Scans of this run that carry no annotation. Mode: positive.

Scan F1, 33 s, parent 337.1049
337.1020 | 10000 / 335.2281 | 472 / 335.1519 | 1078 / 297.8634 | 472 / 269.8553 | 472 / 266.9514 | 674 / 260.9455 | 517 / 256.0496 | 674 / 252.8367 | 450 / 236.0528 | 652 / 230.1833 | 719 / 221.0858 | 494 / 162.9712 | 652 / 144.0694 | 719 / 130.9622 | 359 / 117.0361 | 382

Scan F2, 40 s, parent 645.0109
645.0105 | 10000 / 643.1622 | 2107 / 592.0874 | 1790 / 468.9142 | 2107 / 467.9237 | 2633 / 450.9359 | 1790 / 446.3972 | 2528 / 394.1288 | 3475 / 379.0593 | 4738 / 366.1030 | 3792 / 354.0117 | 2001 / 352.7817 | 2633 / 320.9553 | 2421 / 318.1418 | 2738 / 298.1089 | 2316 / 271.9770 | 4001 / 257.0054 | 3370 / 254.9138 | 2316 / 252.9268 | 2528 / 204.0837 | 1790 / 176.9308 | 1790 / 151.0683 | 2528

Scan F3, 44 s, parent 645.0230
645.0172 | 10000 / 639.0056 | 3750 / 600.9522 | 3750 / 527.9725 | 8130 / 525.8198 | 4688 / 504.9878 | 4065 / 496.8088 | 3438 / 463.9367 | 3906 / 462.9855 | 3906 / 454.8893 | 3438 / 437.0085 | 7659 / 424.0024 | 5156 / 416.9846 | 3438 / 385.4742 | 4065 / 368.4433 | 4221 / 336.9283 | 3125 / 336.7498 | 3438 / 313.0418 | 3125 / 288.8907 | 3283 / 275.1995 | 5156 / 271.0505 | 3750 / 125.0363 | 4377

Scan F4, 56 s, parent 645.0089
641.9360 | 4791 / 593.0509 | 6039 / 588.9358 | 3958 / 584.5369 | 4164 / 583.8898 | 6251 / 546.6339 | 10000 / 516.9979 | 3749 / 484.4619 | 4373 / 465.4814 | 4582 / 454.1807 | 5415 / 367.9980 | 8328 / 300.9768 | 5415 / 203.1011 | 5206

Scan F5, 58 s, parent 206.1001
206.1034 | 1716 / 201.0099 | 783 / 197.0167 | 572 / 189.0768 | 3796 / 188.0713 | 10000 / 188.0500 | 2861 / 177.9669 | 693 / 174.7997 | 844 / 171.0532 | 813 / 170.0639 | 2469 / 165.1139 | 693 / 161.0094 | 602 / 159.0937 | 1506 / 159.0050 | 602 / 146.0610 | 3374 / 145.0672 | 844 / 144.0831 | 1597 / 142.9654 | 1265 / 135.9459 | 632 / 118.0609 | 2018 / 117.0552 | 1747 / 115.0515 | 1175

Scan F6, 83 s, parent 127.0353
127.0389 | 10000 / 120.9830 | 1220 / 116.9709 | 349 / 110.0580 | 507 / 110.0079 | 285 / 109.0499 | 380 / 102.9731 | 1125 / 99.0724 | 523 / 99.0475 | 349 / 84.9594 | 5244 / 84.0416 | 682 / 82.0686 | 380

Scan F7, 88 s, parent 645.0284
603.3260 | 4652 / 586.7609 | 4187 / 575.1475 | 7678 / 564.0571 | 5585 / 550.4559 | 6049 / 526.8691 | 4420 / 522.8871 | 5116 / 502.0201 | 6049 / 492.9284 | 8143 / 489.9200 | 6049 / 449.3212 | 6049 / 431.0098 | 5585 / 427.9235 | 6978 / 420.4167 | 5352 / 416.0216 | 7678 / 401.9371 | 6281 / 335.1613 | 5585 / 318.0284 | 6513 / 305.8672 | 10000 / 270.8818 | 4420 / 255.0020 | 7446 / 241.0314 | 5585

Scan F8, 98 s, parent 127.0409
127.0391 | 10000 / 121.0025 | 599 / 120.9794 | 732 / 109.0462 | 283 / 109.0284 | 499 / 108.0411 | 466 / 102.9472 | 399 / 88.0263 | 416 / 85.9629 | 549 / 84.9599 | 4443 / 84.0462 | 366 / 79.0545 | 300

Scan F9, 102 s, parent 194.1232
192.0719 | 6137 / 191.0406 | 5000 / 190.9514 | 5000 / 190.0406 | 5455 / 182.0970 | 5227 / 175.1478 | 4773 / 170.9589 | 6588 / 169.9383 | 4318 / 161.0163 | 8180 / 151.9699 | 6360 / 135.0431 | 7270 / 134.9414 | 4545 / 132.9857 | 7725 / 132.9687 | 5910 / 97.9915 | 4318 / 89.0633 | 10000 / 87.0443 | 7725

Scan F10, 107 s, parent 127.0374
127.0386 | 10000 / 120.9816 | 535 / 103.9569 | 481 / 84.9621 | 6606

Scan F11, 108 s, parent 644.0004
627.2984 | 5227 / 604.0143 | 5000 / 558.1317 | 6589 / 541.9077 | 6136 / 536.9175 | 4547 / 533.9708 | 4547 / 500.8955 | 5227 / 481.9633 | 5000 / 477.1945 | 5456 / 471.7899 | 7955 / 465.9899 | 10000 / 448.3977 | 4547 / 445.9503 | 4773 / 443.8728 | 6136 / 388.8028 | 6589 / 354.0561 | 4547 / 344.9217 | 5909 / 341.9927 | 4773 / 317.9725 | 5909 / 294.0618 | 5683 / 215.0243 | 4547 / 204.8516 | 6363

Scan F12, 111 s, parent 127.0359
116.0051 | 1463 / 102.9757 | 5040 / 99.0434 | 1300 / 84.9602 | 10000 / 80.0470 | 1382

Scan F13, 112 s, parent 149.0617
149.0593 | 10000 / 146.0305 | 1031 / 138.0046 | 1649 / 132.0592 | 1340 / 128.0920 | 687 / 126.0263 | 1134 / 122.0336 | 1065 / 120.9963 | 619 / 110.9769 | 721 / 105.0441 | 1719 / 105.0333 | 1649 / 99.0046 | 721 / 88.0133 | 997

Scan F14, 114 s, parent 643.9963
568.3054 | 5717 / 548.9388 | 8571 / 540.7749 | 6192 / 487.2394 | 5717 / 480.6750 | 6667 / 475.2130 | 7147 / 465.9922 | 5240 / 452.0735 | 5240 / 415.2076 | 5000 / 406.3764 | 6192 / 399.0282 | 6667 / 378.9794 | 5955 / 375.1093 | 5240 / 365.8958 | 10000 / 360.8820 | 7147 / 348.1322 | 6904 / 305.0553 | 4763 / 289.7986 | 5717 / 270.1457 | 5000 / 267.0764 | 6904 / 249.0116 | 8813 / 149.0456 | 5717

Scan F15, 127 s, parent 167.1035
167.1020 | 1065 / 165.0406 | 571 / 161.9636 | 545 / 147.9507 | 675 / 144.9603 | 442 / 143.9937 | 1923 / 143.9728 | 649 / 140.0726 | 571 / 125.0799 | 1741 / 124.0853 | 623 / 84.9604 | 10000

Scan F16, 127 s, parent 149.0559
149.0594 | 10000 / 146.9986 | 531 / 135.0570 | 1000 / 131.9954 | 812 / 130.0094 | 625 / 120.0223 | 531 / 111.0810 | 594 / 105.0364 | 3062 / 104.0082 | 750 / 99.0840 | 562 / 99.0016 | 1469 / 97.9919 | 750

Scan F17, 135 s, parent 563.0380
538.8330 | 339 / 514.7485 | 407 / 514.4645 | 434 / 481.0769 | 461 / 466.8248 | 353 / 463.2615 | 380 / 458.9764 | 380 / 436.0874 | 326 / 430.8112 | 312 / 386.4063 | 339 / 353.0455 | 407 / 311.0262 | 841 / 310.9720 | 502 / 295.0106 | 814 / 294.0140 | 1886 / 293.0126 | 10000 / 271.0367 | 963 / 233.0664 | 353 / 224.0668 | 393 / 195.0204 | 543 / 187.1137 | 366 / 179.9471 | 366

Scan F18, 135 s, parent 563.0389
557.3051 | 801 / 555.2043 | 831 / 531.4729 | 742 / 522.8752 | 1009 / 486.0984 | 1395 / 483.9082 | 801 / 472.9918 | 771 / 460.6951 | 801 / 451.3285 | 712 / 439.0702 | 1009 / 430.7036 | 1514 / 393.4860 | 742 / 390.2337 | 1068 / 371.0164 | 920 / 363.0068 | 979 / 349.9867 | 712 / 294.0154 | 1514 / 293.0163 | 10000 / 292.9769 | 1869 / 279.9641 | 771 / 257.9522 | 712 / 254.0714 | 831

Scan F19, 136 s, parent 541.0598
512.0474 | 661 / 479.9585 | 661 / 469.5210 | 718 / 436.7746 | 661 / 401.0322 | 804 / 400.1906 | 833 / 384.0108 | 948 / 347.9973 | 948 / 338.1164 | 661 / 338.0631 | 747 / 297.9150 | 1006 / 272.0306 | 833 / 271.0289 | 10000 / 266.9297 | 1092 / 256.9464 | 891 / 217.0559 | 690 / 185.1124 | 833 / 178.9993 | 690 / 170.0970 | 833 / 156.0099 | 1753 / 108.0442 | 747 / 92.0617 | 1035

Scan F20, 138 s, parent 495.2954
495.2905 | 10000 / 493.2803 | 3188 / 479.2735 | 1022 / 450.0540 | 632 / 418.0756 | 608 / 413.4745 | 681 / 396.9582 | 730 / 391.0483 | 876 / 368.0819 | 584 / 348.9980 | 632 / 348.1266 | 681 / 345.0591 | 900 / 337.0965 | 657 / 331.2145 | 584 / 253.0806 | 608 / 246.0672 | 706 / 239.1009 | 803 / 225.0920 | 1727 / 205.0710 | 730 / 182.1134 | 584 / 147.0432 | 803 / 112.1104 | 754

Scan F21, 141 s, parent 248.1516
248.1532 | 5142 / 239.9305 | 921 / 229.2003 | 1028 / 229.0991 | 814 / 227.1489 | 621 / 226.0924 | 1071 / 225.0935 | 10000 / 225.0285 | 600 / 215.0310 | 600 / 198.0937 | 878 / 198.0183 | 750 / 197.0863 | 493 / 195.0822 | 493 / 182.0686 | 771 / 178.9993 | 771 / 172.9143 | 514 / 156.1209 | 921 / 155.1174 | 1371 / 129.1435 | 1970 / 119.0507 | 1649 / 112.9937 | 685 / 112.1121 | 964

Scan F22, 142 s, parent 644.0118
644.0042 | 10000 / 641.1980 | 1150 / 589.1022 | 862 / 586.3345 | 1310 / 559.4161 | 1086 / 507.3694 | 799 / 505.4447 | 927 / 499.8354 | 799 / 498.3797 | 1118 / 481.1832 | 831 / 459.3751 | 1022 / 440.9980 | 1086 / 433.4103 | 1118 / 413.0789 | 799 / 391.8504 | 895 / 388.0536 | 799 / 335.4096 | 1086 / 259.0927 | 799 / 241.0912 | 831 / 172.1356 | 1054 / 144.0555 | 767 / 83.0516 | 895

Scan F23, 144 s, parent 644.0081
644.0130 | 10000 / 614.9224 | 826 / 603.0163 | 798 / 571.3990 | 741 / 566.8619 | 798 / 556.1210 | 798 / 498.4829 | 854 / 498.0971 | 826 / 470.1904 | 712 / 462.1138 | 1083 / 453.0611 | 883 / 447.4803 | 741 / 410.8137 | 826 / 407.9376 | 741 / 365.4231 | 1168 / 337.1022 | 1168 / 305.8732 | 912 / 289.9964 | 798 / 180.1009 | 798 / 135.0031 | 741 / 127.0579 | 883 / 111.0448 | 741

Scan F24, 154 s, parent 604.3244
604.3277 | 10000 / 587.3148 | 1025 / 586.3409 | 1149 / 553.9102 | 931 / 551.1194 | 963 / 547.0147 | 931 / 533.3047 | 1460 / 532.2683 | 2081 / 523.2943 | 963 / 521.2872 | 1273 / 520.2576 | 2142 / 500.3210 | 1273 / 442.2789 | 1087 / 409.8625 | 1118 / 384.2222 | 1863 / 371.1882 | 994 / 275.1717 | 1957 / 236.0530 | 1149 / 223.1441 | 839 / 206.1167 | 4067 / 180.1055 | 1273 / 136.0758 | 901

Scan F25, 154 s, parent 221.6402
220.0655 | 981 / 216.9684 | 665 / 212.0615 | 506 / 210.0547 | 538 / 207.1211 | 2216 / 206.1185 | 2754 / 197.9981 | 601 / 195.9589 | 570 / 183.9625 | 506 / 179.1213 | 981 / 176.9336 | 759 / 174.8785 | 1044 / 150.0585 | 759 / 149.0592 | 665 / 149.0133 | 886 / 136.0875 | 696 / 121.0103 | 1108 / 107.0498 | 10000 / 101.9514 | 601 / 93.0609 | 949 / 90.9784 | 981

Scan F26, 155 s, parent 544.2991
544.3002 | 10000 / 527.2800 | 665 / 504.9073 | 784 / 492.4428 | 784 / 474.2546 | 618 / 426.2497 | 831 / 425.2380 | 689 / 393.9268 | 641 / 369.2032 | 760 / 368.3663 | 641 / 336.9945 | 665 / 277.1898 | 1021 / 263.1839 | 594 / 251.1481 | 1069 / 243.1639 | 665 / 220.1284 | 974 / 206.1211 | 1592 / 206.0867 | 713 / 174.1124 | 2209 / 166.0517 | 618 / 144.1015 | 807 / 112.1142 | 689

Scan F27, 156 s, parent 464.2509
464.2483 | 10000 / 462.2478 | 633 / 456.6650 | 655 / 448.7204 | 764 / 446.8744 | 480 / 437.4193 | 590 / 429.1167 | 677 / 422.2239 | 568 / 396.8962 | 480 / 394.0077 | 829 / 370.9698 | 480 / 361.9405 | 502 / 345.9971 | 458 / 337.1883 | 502 / 336.9146 | 786 / 331.1596 | 458 / 321.1330 | 655 / 231.0248 | 524 / 197.0111 | 590 / 191.0397 | 590 / 186.0094 | 568 / 161.9795 | 502

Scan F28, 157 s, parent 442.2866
440.0570 | 805 / 425.2395 | 1049 / 404.2032 | 781 / 403.9662 | 927 / 401.0176 | 1147 / 395.8526 | 853 / 394.0265 | 1024 / 387.9507 | 781 / 375.0710 | 756 / 345.0180 | 781 / 294.2182 | 976 / 277.1809 | 853 / 276.2113 | 1926 / 242.0492 | 732 / 223.1438 | 1635 / 210.9038 | 732 / 207.1184 | 1049 / 206.1183 | 10000 / 205.1326 | 2829 / 205.0182 | 1292 / 161.0964 | 781 / 86.0990 | 829

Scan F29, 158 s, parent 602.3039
602.3099 | 10000 / 585.3035 | 1593 / 584.2913 | 1268 / 548.2658 | 1681 / 519.2774 | 914 / 518.2653 | 3865 / 453.2429 | 1564 / 440.2565 | 974 / 433.1170 | 1003 / 420.4410 | 1033 / 402.2392 | 1003 / 397.0938 | 914 / 394.9996 | 1534 / 375.9618 | 914 / 313.1810 | 1121 / 275.1761 | 1947 / 273.1604 | 1151 / 206.1166 | 1799 / 180.1042 | 1151 / 150.0918 | 974 / 147.0454 | 3008 / 86.1021 | 1210

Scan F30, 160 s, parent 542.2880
542.2856 | 10000 / 540.2350 | 936 / 539.2601 | 1964 / 517.7054 | 906 / 499.1053 | 876 / 452.0250 | 876 / 433.1353 | 906 / 411.4922 | 906 / 409.9651 | 1268 / 396.2470 | 1692 / 369.0573 | 1057 / 360.2133 | 1541 / 359.1997 | 1027 / 320.9994 | 906 / 279.1339 | 1027 / 277.1891 | 1178 / 267.9775 | 846 / 206.1143 | 1299 / 193.0359 | 786 / 175.1171 | 1268 / 174.1130 | 2356 / 144.0979 | 815

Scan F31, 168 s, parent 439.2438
439.2388 | 10000 / 420.1967 | 1465 / 400.0903 | 1336 / 399.0831 | 1250 / 376.6737 | 1594 / 358.0415 | 1551 / 353.3823 | 1422 / 292.2037 | 8361 / 292.1244 | 1336 / 282.9616 | 1207 / 275.1761 | 2543 / 274.1914 | 1336 / 254.0969 | 1379 / 219.1191 | 1207 / 219.0789 | 1465 / 208.9128 | 1638 / 205.1040 | 1422 / 204.9952 | 1594 / 204.1061 | 4914 / 180.0124 | 1207 / 147.0444 | 9350 / 146.0075 | 1465

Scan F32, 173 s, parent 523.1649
521.2518 | 2150 / 511.1124 | 1842 / 487.5876 | 1492 / 475.0062 | 1272 / 465.1411 | 1403 / 460.8674 | 1579 / 443.2247 | 3333 / 442.1685 | 1886 / 420.9177 | 2281 / 366.2198 | 1492 / 344.8672 | 1315 / 329.0946 | 1842 / 285.1443 | 1842 / 281.0218 | 1315 / 268.1694 | 3158 / 267.1671 | 2764 / 250.1350 | 1447 / 224.9348 | 1447 / 178.0567 | 1492 / 177.0564 | 10000 / 145.0291 | 3553 / 137.0576 | 1228

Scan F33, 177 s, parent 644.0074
644.0121 | 10000 / 605.1840 | 560 / 600.0889 | 581 / 575.5461 | 602 / 568.4853 | 581 / 560.0602 | 726 / 555.2365 | 602 / 541.9844 | 623 / 541.8668 | 685 / 540.9931 | 955 / 537.6420 | 581 / 522.9205 | 560 / 497.8895 | 581 / 485.5073 | 581 / 482.8866 | 685 / 449.0466 | 540 / 447.0643 | 623 / 387.8602 | 706 / 342.0039 | 623 / 326.1649 | 623 / 312.1062 | 706 / 164.0854 | 706

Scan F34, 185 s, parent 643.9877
641.6607 | 6668 / 622.0342 | 6923 / 606.4023 | 7694 / 596.8000 | 10000 / 572.9056 | 9485 / 549.1297 | 6408 / 548.9486 | 7434 / 534.6926 | 9230 / 527.8875 | 8204 / 505.8080 | 6408 / 500.1912 | 8204 / 488.4491 | 7179 / 437.2536 | 6408 / 436.7589 | 8719 / 421.3145 | 7434 / 346.0352 | 9485 / 336.9716 | 7179 / 273.9489 | 6408 / 238.1396 | 7179 / 207.0718 | 7434 / 146.0675 | 7949 / 86.0909 | 7434

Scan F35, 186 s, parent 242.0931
242.0961 | 10000 / 238.0109 | 871 / 234.0508 | 931 / 220.0272 | 1051 / 219.0201 | 961 / 215.0266 | 751 / 214.0648 | 961 / 213.1124 | 811 / 209.9453 | 1021 / 203.0007 | 931 / 198.0172 | 691 / 197.0111 | 1141 / 188.9686 | 961 / 179.0721 | 751 / 179.0014 | 1771 / 173.1188 | 781 / 162.0691 | 721 / 160.9909 | 1442 / 158.9950 | 901 / 154.0553 | 991 / 143.0506 | 991 / 137.0595 | 1231

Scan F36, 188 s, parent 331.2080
331.2087 | 10000 / 329.2032 | 931 / 315.6785 | 498 / 311.8995 | 476 / 306.0605 | 476 / 288.9256 | 584 / 273.1547 | 476 / 273.0237 | 519 / 262.9203 | 476 / 242.9574 | 454 / 220.8663 | 476 / 212.0331 | 563 / 195.0267 | 1061 / 193.9737 | 887 / 185.0800 | 498 / 171.0129 | 454 / 167.0180 | 584 / 154.9441 | 498 / 149.0946 | 584 / 149.0586 | 1602 / 133.9202 | 584 / 130.0333 | 476

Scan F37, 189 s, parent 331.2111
331.2085 | 10000 / 329.6639 | 152 / 329.1949 | 673 / 329.1579 | 135 / 324.1671 | 193 / 298.9711 | 187 / 298.8663 | 175 / 290.9962 | 123 / 284.9360 | 129 / 283.0810 | 263 / 281.1373 | 217 / 262.1555 | 140 / 240.0831 | 140 / 237.0249 | 129 / 187.0774 | 123 / 178.0529 | 152 / 151.0427 | 158 / 150.0579 | 193 / 149.0552 | 1199 / 138.0352 | 123 / 123.0506 | 164 / 116.1080 | 152

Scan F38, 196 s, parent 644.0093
644.0132 | 10000 / 641.4935 | 731 / 611.5570 | 940 / 602.0408 | 1149 / 600.0350 | 836 / 555.3160 | 705 / 532.6885 | 679 / 500.3827 | 679 / 446.8415 | 731 / 421.1269 | 783 / 378.0337 | 914 / 353.0138 | 940 / 329.9428 | 679 / 326.8412 | 836 / 320.1172 | 783 / 317.9761 | 1097 / 200.1075 | 783 / 199.1057 | 940 / 156.0880 | 679 / 148.9605 | 940 / 145.0667 | 887 / 109.0320 | 679

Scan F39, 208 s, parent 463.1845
463.1794 | 10000 / 461.2605 | 884 / 448.1738 | 744 / 421.0167 | 628 / 412.2238 | 814 / 394.8888 | 581 / 391.1766 | 558 / 382.1547 | 605 / 377.0211 | 721 / 350.1542 | 721 / 344.1738 | 535 / 333.2057 | 605 / 331.9226 | 535 / 317.1472 | 814 / 297.1253 | 628 / 293.0189 | 628 / 260.9449 | 698 / 253.1976 | 651 / 241.9457 | 535 / 205.9379 | 651 / 199.1429 | 558 / 117.9960 | 605

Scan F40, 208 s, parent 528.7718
528.7743 | 10000 / 520.2645 | 1151 / 519.7766 | 797 / 506.0117 | 767 / 485.9042 | 1033 / 457.1937 | 1062 / 452.9633 | 1091 / 450.8528 | 767 / 446.5366 | 1091 / 403.2135 | 826 / 398.3573 | 1062 / 387.0767 | 1062 / 341.3054 | 914 / 316.0829 | 767 / 280.9243 | 826 / 243.9656 | 1003 / 242.0160 | 797 / 161.9717 | 856 / 161.1326 | 737 / 145.0500 | 1416 / 131.0168 | 1239 / 114.0869 | 1357

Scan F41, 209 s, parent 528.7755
528.7739 | 10000 / 526.1462 | 645 / 510.4956 | 784 / 508.0075 | 784 / 464.2383 | 692 / 460.8710 | 737 / 457.2056 | 1405 / 423.9831 | 784 / 417.3564 | 1060 / 416.3537 | 1290 / 408.1631 | 853 / 402.0045 | 876 / 389.3243 | 692 / 386.4149 | 622 / 384.2430 | 714 / 312.9248 | 622 / 302.8877 | 645 / 255.2094 | 806 / 239.0161 | 622 / 177.0635 | 714 / 176.0599 | 622 / 109.0656 | 692

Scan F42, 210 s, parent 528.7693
528.7731 | 10000 / 526.7830 | 682 / 524.9625 | 495 / 507.9723 | 478 / 507.2271 | 461 / 486.4497 | 444 / 457.1999 | 717 / 438.4640 | 529 / 437.0078 | 495 / 430.4857 | 546 / 418.6557 | 682 / 399.4590 | 546 / 396.1280 | 734 / 388.6823 | 478 / 372.0936 | 990 / 319.9489 | 461 / 315.2108 | 546 / 289.1154 | 495 / 255.2170 | 580 / 199.0696 | 427 / 178.9994 | 478 / 117.0719 | 665

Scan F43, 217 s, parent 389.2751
387.2356 | 10000 / 371.1374 | 796 / 368.1588 | 865 / 353.2231 | 1003 / 351.2376 | 900 / 340.0056 | 1038 / 336.2424 | 831 / 335.8781 | 831 / 329.0486 | 1418 / 326.8412 | 761 / 311.1968 | 727 / 305.1903 | 727 / 296.9691 | 761 / 294.1401 | 1349 / 265.1530 | 831 / 259.1482 | 831 / 230.1016 | 900 / 211.1359 | 1384 / 184.1320 | 865 / 177.0580 | 1107 / 160.9957 | 1211 / 87.0993 | 865

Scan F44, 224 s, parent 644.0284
641.9490 | 9141 / 641.3242 | 7997 / 634.3015 | 9425 / 586.2046 | 9141 / 571.9338 | 6858 / 559.4019 | 7712 / 557.0970 | 7143 / 552.4704 | 8856 / 552.4277 | 7143 / 485.1517 | 6858 / 477.9751 | 7143 / 454.9538 | 7997 / 402.9295 | 6568 / 397.1728 | 7997 / 382.8960 | 7427 / 343.8469 | 6858 / 299.1407 | 6858 / 293.9303 | 7427 / 228.9523 | 8571 / 212.0999 | 6568 / 195.9776 | 7712 / 195.2154 | 10000

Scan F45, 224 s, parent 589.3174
587.2773 | 533 / 467.2397 | 428 / 466.2232 | 327 / 465.2214 | 227 / 464.2196 | 217 / 344.1675 | 2045 / 343.1647 | 10000 / 283.1415 | 338 / 225.1374 | 264 / 211.1187 | 275 / 180.0999 | 343 / 164.0726 | 465

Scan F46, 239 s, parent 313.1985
313.1973 | 10000 / 291.1085 | 561 / 291.0139 | 797 / 288.0266 | 649 / 285.1920 | 620 / 272.1512 | 620 / 271.0963 | 737 / 263.0712 | 708 / 259.0151 | 679 / 257.0378 | 1091 / 242.2042 | 856 / 238.1577 | 914 / 235.0944 | 561 / 220.9164 | 590 / 210.9212 | 708 / 198.9214 | 590 / 191.0812 | 620 / 167.0340 | 590 / 155.1054 | 708 / 152.9768 | 737 / 149.0583 | 5015 / 83.0885 | 1504

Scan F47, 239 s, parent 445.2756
445.2759 | 10000 / 443.1661 | 865 / 436.0534 | 1025 / 425.1806 | 737 / 409.1471 | 769 / 399.6829 | 1443 / 397.9161 | 769 / 386.1013 | 705 / 375.0665 | 705 / 372.0743 | 994 / 361.9926 | 961 / 356.2607 | 769 / 329.1140 | 994 / 312.1021 | 1025 / 301.1506 | 833 / 290.9018 | 769 / 276.0459 | 897 / 208.1328 | 833 / 197.0903 | 994 / 185.0461 | 801 / 177.0395 | 705 / 143.0788 | 1089

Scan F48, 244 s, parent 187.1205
187.1234 | 10000 / 184.9743 | 1533 / 181.9510 | 1533 / 181.1283 | 1054 / 181.0147 | 1438 / 178.0119 | 1630 / 177.0132 | 639 / 176.0206 | 575 / 171.9752 | 799 / 167.0326 | 895 / 163.9350 | 1757 / 162.0145 | 831 / 158.0488 | 895 / 135.9540 | 831 / 135.0139 | 575 / 131.0284 | 1182 / 123.0774 | 895 / 119.9740 | 639 / 107.0594 | 735 / 104.0467 | 639 / 97.9843 | 895

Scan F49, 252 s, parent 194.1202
194.1185 | 10000 / 190.0662 | 769 / 187.9533 | 641 / 177.0316 | 974 / 176.0341 | 820 / 172.9467 | 436 / 171.1250 | 718 / 170.9870 | 820 / 170.9662 | 487 / 167.9494 | 436 / 163.0514 | 667 / 163.0009 | 769 / 154.9447 | 461 / 148.0616 | 820 / 136.0439 | 948 / 135.1110 | 461 / 135.0445 | 2205 / 134.0985 | 667 / 114.9948 | 590

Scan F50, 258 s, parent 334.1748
324.9253 | 8408 / 314.3905 | 6362 / 302.1428 | 4773 / 299.9857 | 7046 / 291.0463 | 4319 / 287.0062 | 7271 / 263.0496 | 4546 / 255.1797 | 7500 / 246.1597 | 5684 / 246.1328 | 5908 / 246.0546 | 4546 / 243.1052 | 10000 / 230.0813 | 4546 / 229.0703 | 8638 / 227.2231 | 4546 / 224.9415 | 5229 / 219.0162 | 4546 / 210.8906 | 5000 / 189.0017 | 6592 / 182.8255 | 8408 / 176.0313 | 5908 / 149.0574 | 6362

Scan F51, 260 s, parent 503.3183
503.3186 | 10000 / 501.2428 | 994 / 483.0458 | 795 / 467.1845 | 828 / 460.5011 | 1060 / 460.0704 | 1060 / 457.0974 | 795 / 454.9914 | 1159 / 447.5121 | 795 / 445.2688 | 1192 / 442.9937 | 1060 / 427.5197 | 960 / 420.0025 | 1093 / 416.1325 | 795 / 407.2134 | 828 / 400.0206 | 960 / 387.1009 | 1126 / 377.2545 | 861 / 339.0555 | 960 / 278.9699 | 795 / 225.0677 | 762 / 177.0589 | 861

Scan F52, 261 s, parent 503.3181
503.3160 | 10000 / 494.5238 | 674 / 491.4933 | 699 / 485.3036 | 651 / 471.1770 | 578 / 470.5460 | 651 / 460.0032 | 626 / 457.1072 | 602 / 444.0403 | 964 / 443.1402 | 602 / 440.1182 | 699 / 439.9513 | 651 / 400.9441 | 747 / 375.0872 | 578 / 368.1360 | 892 / 322.0829 | 723 / 314.0055 | 940 / 294.9962 | 771 / 238.9313 | 723 / 216.0798 | 844 / 149.0110 | 578 / 148.0402 | 1036

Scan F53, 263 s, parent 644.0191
644.0106 | 10000 / 627.0312 | 1088 / 609.1411 | 876 / 609.0905 | 815 / 605.5275 | 1420 / 573.0233 | 1088 / 569.7900 | 846 / 569.5970 | 786 / 563.1505 | 846 / 555.3549 | 906 / 520.9366 | 997 / 517.1149 | 1088 / 516.5430 | 846 / 506.0336 | 997 / 494.7972 | 786 / 418.1534 | 846 / 324.0294 | 967 / 311.0628 | 1088 / 269.8856 | 997 / 253.9567 | 997 / 133.0688 | 997 / 132.0912 | 1148

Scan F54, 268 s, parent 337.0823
335.3011 | 5123 / 331.2043 | 9028 / 320.0753 | 5123 / 315.9034 | 7561 / 302.1289 | 5609 / 301.1142 | 5368 / 300.1422 | 6099 / 296.1675 | 8783 / 294.0974 | 5609 / 293.0805 | 6585 / 283.8903 | 7075 / 256.9034 | 7806 / 244.2461 | 10000 / 239.0507 | 5123 / 236.9412 | 5854 / 235.9454 | 8538 / 209.1217 | 5609 / 207.1134 | 8538 / 199.1095 | 6099 / 137.0072 | 7316 / 80.9646 | 5609 / 77.0195 | 4877

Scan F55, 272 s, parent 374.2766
374.2766 | 952 / 357.2701 | 432 / 356.2668 | 3208 / 355.2630 | 10000 / 337.2537 | 699 / 273.1836 | 436 / 255.2057 | 326 / 254.2021 | 574 / 247.1673 | 327 / 245.1536 | 1022 / 239.1801 | 1172 / 227.1805 | 685 / 213.1639 | 836 / 199.1486 | 684 / 197.1322 | 325 / 185.1313 | 579 / 173.1328 | 284 / 171.1170 | 367 / 159.1165 | 369 / 147.1162 | 429 / 145.1017 | 452 / 119.0855 | 379

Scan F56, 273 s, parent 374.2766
374.2782 | 804 / 357.2708 | 488 / 356.2649 | 2654 / 355.2635 | 10000 / 337.2522 | 599 / 319.2428 | 306 / 273.1836 | 269 / 254.2025 | 560 / 247.1710 | 273 / 245.1547 | 657 / 240.1886 | 218 / 239.1787 | 947 / 227.1783 | 418 / 213.1622 | 493 / 199.1486 | 514 / 185.1329 | 467 / 173.1313 | 257 / 171.1188 | 234 / 159.1158 | 564 / 147.1189 | 288 / 145.1012 | 544 / 119.0865 | 376

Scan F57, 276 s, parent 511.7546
501.7509 | 1089 / 501.2523 | 2300 / 500.7483 | 5420 / 500.2465 | 10000 / 491.7454 | 411 / 491.2490 | 959 / 482.0791 | 707 / 481.0878 | 793 / 481.0099 | 368 / 425.0947 | 360 / 279.0386 | 1449 / 271.0559 | 620 / 250.0492 | 382 / 237.0292 | 339 / 211.0423 | 332 / 189.1673 | 375 / 189.0084 | 440 / 177.0110 | 353 / 173.1341 | 512 / 161.1306 | 360 / 121.1022 | 382 / 119.0866 | 447

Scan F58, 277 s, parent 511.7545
511.7584 | 1650 / 501.7542 | 949 / 501.2527 | 908 / 500.7423 | 6646 / 500.2453 | 10000 / 491.7321 | 935 / 482.0800 | 591 / 481.0832 | 1609 / 425.0999 | 633 / 371.0715 | 564 / 335.0159 | 591 / 323.1064 | 578 / 293.0215 | 770 / 280.0440 | 963 / 279.0375 | 1499 / 253.0455 | 688 / 237.0262 | 922 / 217.1949 | 784 / 161.1414 | 578 / 145.1021 | 605 / 124.9884 | 729 / 107.0851 | 660

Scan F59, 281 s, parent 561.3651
561.3581 | 10000 / 559.4621 | 828 / 544.1582 | 1027 / 527.3217 | 762 / 516.2958 | 1060 / 515.5421 | 927 / 501.9502 | 1126 / 461.2657 | 1093 / 444.1222 | 894 / 433.8796 | 1126 / 397.9512 | 1292 / 369.3412 | 1027 / 367.3423 | 1688 / 338.0914 | 861 / 320.0561 | 1027 / 301.1515 | 861 / 259.2043 | 762 / 213.0325 | 927 / 177.0430 | 927 / 163.1059 | 927 / 145.0256 | 828 / 82.0716 | 795

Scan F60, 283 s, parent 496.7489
496.7459 | 968 / 485.8347 | 1064 / 485.7434 | 6934 / 485.2397 | 10000 / 476.9758 | 1000 / 476.7376 | 1646 / 476.2354 | 2742 / 476.1918 | 1032 / 452.0830 | 1097 / 451.0719 | 1097 / 307.0067 | 968 / 305.0200 | 936 / 280.1113 | 936 / 263.0117 | 1000 / 217.9713 | 1129 / 210.0464 | 1032 / 203.0216 | 1097 / 183.0227 | 1161 / 146.9980 | 1000 / 142.9393 | 2710 / 138.0201 | 968 / 95.0855 | 1032

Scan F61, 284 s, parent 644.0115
644.0057 | 10000 / 625.2136 | 853 / 606.4968 | 984 / 579.7862 | 1443 / 577.1124 | 721 / 553.0519 | 721 / 551.1909 | 951 / 500.1978 | 688 / 481.5816 | 1082 / 426.9626 | 721 / 398.2756 | 688 / 378.0566 | 754 / 341.9168 | 787 / 296.0558 | 918 / 291.1965 | 1049 / 279.1249 | 1049 / 198.0464 | 1016 / 138.0547 | 918 / 118.9985 | 885 / 117.0521 | 853 / 98.0088 | 754 / 85.0298 | 951

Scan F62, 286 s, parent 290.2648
290.2675 | 10000 / 288.2873 | 753 / 285.1391 | 533 / 269.0334 | 815 / 261.9093 | 502 / 261.1557 | 909 / 260.9946 | 502 / 260.9410 | 596 / 253.2173 | 847 / 253.1666 | 721 / 242.2477 | 1975 / 211.0206 | 627 / 177.0053 | 564 / 147.0360 | 659 / 140.9981 | 690 / 123.0455 | 533 / 122.0758 | 878 / 118.1050 | 1191 / 106.0886 | 847 / 102.0940 | 533 / 102.0573 | 721

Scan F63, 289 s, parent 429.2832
429.2826 | 10000 / 427.2811 | 667 / 396.4732 | 839 / 390.9930 | 495 / 388.2317 | 645 / 344.9993 | 516 / 339.2205 | 516 / 328.0260 | 516 / 318.8256 | 559 / 316.0312 | 559 / 311.9461 | 624 / 285.1763 | 516 / 255.2109 | 688 / 254.1923 | 495 / 235.1292 | 1032 / 212.9898 | 688 / 199.0158 | 473 / 191.0649 | 753 / 179.0069 | 602 / 176.9672 | 645 / 133.1029 | 495 / 76.0412 | 538

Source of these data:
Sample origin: Homo sapiens
Mass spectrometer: impact
Material: feces
Clinical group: healthy
Time: day 24
Extract: ethanol-water (9:1)
Method: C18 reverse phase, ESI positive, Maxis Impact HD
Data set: Malawi Legume Study
